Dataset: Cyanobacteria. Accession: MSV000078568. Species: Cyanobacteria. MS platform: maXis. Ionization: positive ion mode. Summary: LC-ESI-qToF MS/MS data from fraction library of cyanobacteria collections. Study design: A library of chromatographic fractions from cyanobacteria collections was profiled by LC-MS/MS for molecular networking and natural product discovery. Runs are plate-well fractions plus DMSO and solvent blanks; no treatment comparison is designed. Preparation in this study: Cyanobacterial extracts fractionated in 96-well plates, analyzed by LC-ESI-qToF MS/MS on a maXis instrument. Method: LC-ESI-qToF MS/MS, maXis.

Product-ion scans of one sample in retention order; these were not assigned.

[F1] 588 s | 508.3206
172.127 / 100
471.099 / 94
437.395 / 90
373.220 / 89
126.049 / 86
348.803 / 84
438.392 / 84
506.328 / 84
226.952 / 79
508.322 / 79

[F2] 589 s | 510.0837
508.579 / 100
507.330 / 23
373.223 / 10
507.210 / 9
469.364 / 9
508.334 / 9
507.799 / 9
508.282 / 7
232.132 / 6
499.360 / 6

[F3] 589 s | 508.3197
505.422 / 100
451.796 / 90
438.399 / 89
373.219 / 86
170.024 / 83
499.345 / 83
506.529 / 81
284.291 / 76
301.991 / 75
492.554 / 73

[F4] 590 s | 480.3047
477.318 / 100
296.887 / 46
478.485 / 45
228.271 / 44
282.184 / 44
425.727 / 42
256.310 / 39
267.239 / 38
277.898 / 38
242.303 / 36

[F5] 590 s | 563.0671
560.392 / 100
561.394 / 99
226.952 / 50
151.076 / 42
448.275 / 38
197.078 / 37
179.069 / 34
561.324 / 31
503.336 / 28
560.462 / 25

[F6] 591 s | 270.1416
161.063 / 100
200.120 / 82
137.096 / 76
252.265 / 69
223.861 / 61
123.077 / 60
162.991 / 58

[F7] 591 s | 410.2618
187.153 / 100
186.217 / 79
213.162 / 67
144.097 / 51
211.106 / 51
145.102 / 50
139.152 / 49
159.116 / 49
212.239 / 49
239.194 / 47

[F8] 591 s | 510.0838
508.582 / 100
508.329 / 13
507.803 / 12
507.328 / 11
507.318 / 10
473.097 / 9
467.344 / 9
508.372 / 9
256.314 / 7
499.841 / 7

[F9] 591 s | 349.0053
335.737 / 100
347.263 / 72
305.233 / 68
307.260 / 68
274.827 / 65
311.155 / 60
339.694 / 60
54.007 / 54

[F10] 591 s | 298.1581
281.232 / 100
279.230 / 96
274.188 / 94
243.252 / 86
228.064 / 84
296.116 / 76
158.966 / 72
250.809 / 70

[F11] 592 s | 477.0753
475.105 / 100
475.291 / 55
475.317 / 53
256.294 / 52
474.466 / 48
153.056 / 45
253.075 / 45
474.381 / 43
475.403 / 42
174.112 / 40

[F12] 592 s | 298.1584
156.982 / 100
212.812 / 100
213.966 / 96
181.034 / 94
117.902 / 83
182.897 / 79
158.965 / 77
